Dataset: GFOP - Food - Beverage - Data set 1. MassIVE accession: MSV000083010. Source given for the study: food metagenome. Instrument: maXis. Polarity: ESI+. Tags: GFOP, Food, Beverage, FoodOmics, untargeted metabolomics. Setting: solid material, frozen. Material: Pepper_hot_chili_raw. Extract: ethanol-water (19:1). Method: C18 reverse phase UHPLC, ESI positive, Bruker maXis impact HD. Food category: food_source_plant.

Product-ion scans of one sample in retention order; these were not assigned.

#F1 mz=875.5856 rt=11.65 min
    309.283 | 10
    806.582 | 4
    872.590 | 11
    873.090 | 16
    873.498 | 3
    873.593 | 13
    875.586 | 100

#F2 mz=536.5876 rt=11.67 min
    282.285 | 5
    284.300 | 6
    284.350 | 1
    285.305 | 1
    536.586 | 100

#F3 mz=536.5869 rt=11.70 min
    282.284 | 4
    284.300 | 6
    284.337 | 1
    285.299 | 2
    299.314 | 1
    381.808 | 1
    534.590 | 1
    536.587 | 100

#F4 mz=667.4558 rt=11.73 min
    200.120 | 4
    496.848 | 3
    505.344 | 3
    651.790 | 6
    663.801 | 4
    664.446 | 6
    664.523 | 3
    664.954 | 3
    667.458 | 100

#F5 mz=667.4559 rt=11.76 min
    438.294 | 6
    467.320 | 4
    505.343 | 5
    651.443 | 4
    664.460 | 7
    667.459 | 100

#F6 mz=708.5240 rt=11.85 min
    439.213 | 10
    440.217 | 3
    495.276 | 61
    496.283 | 19
    551.340 | 100
    552.343 | 34
    553.338 | 5
    607.402 | 87
    608.409 | 36
    609.415 | 10
    663.464 | 80
    664.471 | 45
    665.470 | 14
    708.531 | 3

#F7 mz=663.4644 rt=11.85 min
    383.150 | 6
    439.210 | 27
    440.220 | 7
    495.277 | 100
    496.275 | 28
    497.272 | 5
    551.339 | 67
    552.343 | 37
    553.333 | 5
    607.402 | 52
    608.403 | 17
    609.408 | 4
    660.438 | 4
    663.462 | 30

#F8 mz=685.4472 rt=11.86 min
    682.453 | 1
    685.447 | 100

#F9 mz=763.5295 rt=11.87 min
    101.072 | 100
    184.076 | 41
    185.077 | 5
    195.006 | 10
    573.500 | 10
    595.484 | 6
    760.520 | 7
    760.591 | 7
    760.849 | 5

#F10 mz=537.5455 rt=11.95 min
    281.300 | 17
    282.284 | 100
    283.288 | 22
    299.310 | 25
    300.316 | 6
    535.333 | 5
    537.548 | 4

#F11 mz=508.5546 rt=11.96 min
    254.291 | 2
    256.268 | 5
    284.298 | 2
    464.525 | 4
    506.572 | 13
    508.554 | 100

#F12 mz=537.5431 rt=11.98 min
    281.301 | 14
    282.283 | 100
    283.287 | 21
    299.311 | 23
    300.314 | 5
    535.338 | 4
    537.542 | 4

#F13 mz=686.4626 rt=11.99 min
    417.256 | 5
    670.793 | 5
    671.121 | 5
    671.468 | 5
    682.815 | 7
    683.391 | 5
    683.441 | 5
    686.466 | 100

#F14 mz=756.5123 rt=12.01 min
    125.002 | 3
    148.999 | 4
    184.076 | 100
    185.079 | 6
    309.283 | 7
    756.510 | 76

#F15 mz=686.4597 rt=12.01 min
    452.292 | 4
    670.792 | 5
    671.128 | 9
    683.144 | 4
    686.462 | 100

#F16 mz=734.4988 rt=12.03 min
    309.287 | 8
    310.287 | 5
    731.171 | 2
    734.499 | 100

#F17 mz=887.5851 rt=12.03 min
    548.250 | 4
    549.263 | 15
    550.261 | 6
    577.254 | 4
    591.272 | 21
    592.272 | 11
    607.259 | 6
    608.275 | 32
    609.281 | 100
    610.283 | 37
    611.285 | 9
    887.583 | 90

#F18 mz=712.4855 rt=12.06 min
    309.281 | 9
    310.286 | 6
    687.145 | 3
    712.484 | 100

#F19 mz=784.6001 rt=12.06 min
    184.076 | 100
    185.078 | 6
    784.597 | 11

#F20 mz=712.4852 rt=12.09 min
    309.289 | 9
    687.148 | 4
    712.487 | 100

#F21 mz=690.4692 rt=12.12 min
    309.284 | 8
    467.411 | 4
    686.810 | 38
    687.150 | 82
    687.479 | 68
    687.812 | 32
    688.143 | 12
    688.488 | 4
    690.470 | 100

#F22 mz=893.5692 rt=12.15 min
    539.250 | 100
    540.252 | 40
    541.252 | 6
    583.243 | 5
    614.257 | 4
    615.267 | 27
    616.277 | 12
    893.569 | 41

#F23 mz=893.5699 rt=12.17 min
    539.251 | 100
    540.254 | 37
    541.258 | 9
    583.240 | 4
    614.257 | 3
    615.268 | 31
    616.268 | 14
    617.278 | 3
    893.568 | 40

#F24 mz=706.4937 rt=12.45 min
    438.287 | 5
    706.492 | 100

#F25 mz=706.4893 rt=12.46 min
    705.475 | 7
    705.813 | 11
    706.157 | 74
    706.492 | 100
    706.826 | 60

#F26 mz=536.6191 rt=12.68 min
    535.327 | 26
    536.328 | 15
    536.617 | 100

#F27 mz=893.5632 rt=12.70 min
    539.248 | 100
    540.250 | 44
    541.252 | 9
    583.243 | 7
    614.260 | 7
    615.262 | 67
    616.266 | 24
    617.269 | 7
    893.565 | 95

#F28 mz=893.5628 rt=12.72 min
    539.248 | 100
    540.251 | 42
    541.255 | 9
    583.237 | 6
    614.254 | 4
    615.265 | 66
    616.265 | 24
    617.275 | 5
    893.564 | 90

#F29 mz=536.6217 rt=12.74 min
    533.346 | 5
    534.600 | 5
    536.618 | 100

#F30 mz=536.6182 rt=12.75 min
    282.286 | 5
    282.318 | 7
    536.617 | 100
